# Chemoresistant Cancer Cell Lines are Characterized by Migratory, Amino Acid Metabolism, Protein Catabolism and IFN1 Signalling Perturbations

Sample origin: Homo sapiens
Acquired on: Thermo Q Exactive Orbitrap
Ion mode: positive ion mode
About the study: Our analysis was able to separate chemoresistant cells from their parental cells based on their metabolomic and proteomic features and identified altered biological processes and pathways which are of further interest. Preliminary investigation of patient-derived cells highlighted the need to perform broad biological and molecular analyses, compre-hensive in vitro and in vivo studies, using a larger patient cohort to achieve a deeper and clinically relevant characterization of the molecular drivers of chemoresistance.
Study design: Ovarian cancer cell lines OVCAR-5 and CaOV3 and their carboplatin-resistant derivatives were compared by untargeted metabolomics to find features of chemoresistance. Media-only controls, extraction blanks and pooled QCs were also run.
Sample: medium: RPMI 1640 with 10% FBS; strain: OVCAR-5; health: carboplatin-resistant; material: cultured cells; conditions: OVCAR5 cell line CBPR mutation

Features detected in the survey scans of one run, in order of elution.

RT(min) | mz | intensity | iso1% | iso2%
3.33 | 391.3247 | 2.1e6 | - | -
3.33 | 707.5398 | 1.9e6 | - | -
3.33 | 578.4172 | 1.0e6 | - | -
3.33 | 374.2360 | 8.1e5 | - | -
3.33 | 144.9668 | 7.7e5 | - | -
3.33 | 141.1135 | 6.8e5 | - | -
3.34 | 422.3473 | 3.4e6 | - | -
3.34 | 373.2947 | 2.4e6 | - | -
3.34 | 469.3930 | 1.9e6 | - | -
3.34 | 716.5573 | 1.7e6 | - | -
3.34 | 712.5831 | 1.6e6 | - | -
3.36 | 87.5114 | 2.7e6 | - | -
3.36 | 306.3002 | 1.7e6 | - | -
3.36 | 409.3713 | 8.5e5 | - | -
3.37 | 702.5610 | 2.7e6 | - | -
3.37 | 315.1745 | 2.4e6 | - | -
3.37 | 355.2845 | 2.4e6 | - | -
3.37 | 378.2645 | 2.2e6 | - | -
3.37 | 675.5430 | 2.0e6 | - | -
3.37 | 692.5559 | 1.6e6 | - | -
3.37 | 421.3174 | 1.6e6 | - | -
3.37 | 324.8258 | 1.1e6 | - | -
3.37 | 729.5875 | 8.8e5 | - | -
3.37 | 380.2795 | 7.7e5 | - | -
3.37 | 508.7068 | 7.3e5 | - | -
3.39 | 313.2732 | 3.5e6 | - | -
3.39 | 167.0340 | 1.3e6 | - | -
3.39 | 790.6205 | 1.2e6 | - | -
3.39 | 432.3683 | 1.1e6 | - | -
3.39 | 360.3457 | 9.9e5 | - | -
3.39 | 721.5882 | 8.7e5 | - | -
3.39 | 401.3138 | 7.1e5 | - | -
3.39 | 205.0863 | 6.6e5 | - | -
3.40 | 284.2221 | 1.5e6 | - | -
3.40 | 375.3102 | 1.4e6 | - | -
3.40 | 362.2901 | 1.3e6 | - | -
3.40 | 717.5599 | 1.2e6 | - | -
3.40 | 769.5364 | 1.2e6 | - | -
3.40 | 287.2406 | 1.0e6 | - | -
3.40 | 96.8267 | 9.4e5 | - | -
3.40 | 281.2479 | 7.0e5 | - | -
3.42 | 280.1626 | 2.9e6 | - | -
3.42 | 320.3159 | 2.4e6 | - | -
3.42 | 752.5128 | 1.8e6 | - | -
3.42 | 423.3505 | 8.4e5 | - | -
3.42 | 149.1325 | 8.2e5 | - | -
3.43 | 336.3098 | 2.0e6 | - | -
3.43 | 615.5738 | 1.7e6 | - | -
3.43 | 364.3423 | 8.6e5 | - | -
3.43 | 330.2646 | 6.8e5 | - | -
3.45 | 658.5428 | 3.6e6 | - | -
3.45 | 87.5115 | 2.4e6 | - | -
3.45 | 768.5345 | 2.2e6 | - | -
3.45 | 271.2269 | 1.6e6 | - | -
3.45 | 292.2846 | 1.4e6 | - | -
3.45 | 167.1431 | 1.2e6 | - | -
3.45 | 818.6016 | 1.1e6 | - | -
3.45 | 248.2301 | 9.8e5 | - | -
3.46 | 711.5741 | 1.7e6 | - | -
3.46 | 144.9666 | 1.4e6 | - | -
3.46 | 145.0019 | 1.2e6 | - | -
3.46 | 359.1637 | 1.2e6 | - | -
3.46 | 269.2110 | 1.1e6 | - | -
3.46 | 347.2792 | 8.8e5 | - | -
3.46 | 276.1961 | 7.3e5 | - | -
3.48 | 308.2795 | 2.4e6 | - | -
3.48 | 387.2577 | 1.4e6 | - | -
3.48 | 800.6175 | 1.4e6 | - | -
3.48 | 657.5454 | 1.0e6 | - | -
3.48 | 324.8656 | 9.1e5 | - | -
3.48 | 396.2742 | 7.5e5 | - | -
3.48 | 370.2589 | 7.5e5 | - | -
3.48 | 87.6228 | 7.0e5 | - | -
3.49 | 286.2375 | 3.6e6 | - | -
3.49 | 247.2267 | 3.6e6 | - | -
3.49 | 394.3153 | 1.0e6 | - | -
3.51 | 392.3372 | 1.3e6 | - | -
3.51 | 676.5432 | 1.2e6 | - | -
3.52 | 308.2431 | 3.0e6 | - | -
3.52 | 815.6331 | 1.9e6 | - | -
3.52 | 144.9600 | 1.2e6 | - | -
3.52 | 297.2426 | 9.3e5 | - | -
3.52 | 275.2583 | 8.3e5 | - | -
3.52 | 239.2369 | 8.3e5 | - | -
3.52 | 401.3105 | 7.5e5 | - | -
3.52 | 393.3391 | 7.2e5 | - | -
3.52 | 322.8670 | 6.5e5 | - | -
3.54 | 357.3002 | 1.3e6 | - | -
3.54 | 612.5540 | 6.2e5 | - | -
3.55 | 347.1636 | 1.3e6 | - | -
3.55 | 289.2549 | 1.1e6 | - | -
3.55 | 291.2528 | 8.7e5 | - | -
3.57 | 630.5106 | 1.1e6 | - | -
3.57 | 87.1759 | 6.8e5 | - | -
3.58 | 209.1901 | 1.7e6 | - | -
3.58 | 337.3300 | 1.1e6 | - | -
3.58 | 249.1848 | 9.9e5 | - | -
3.58 | 300.2171 | 8.0e5 | - | -
3.58 | 788.5341 | 6.8e5 | - | -
3.60 | 217.1799 | 2.2e6 | - | -
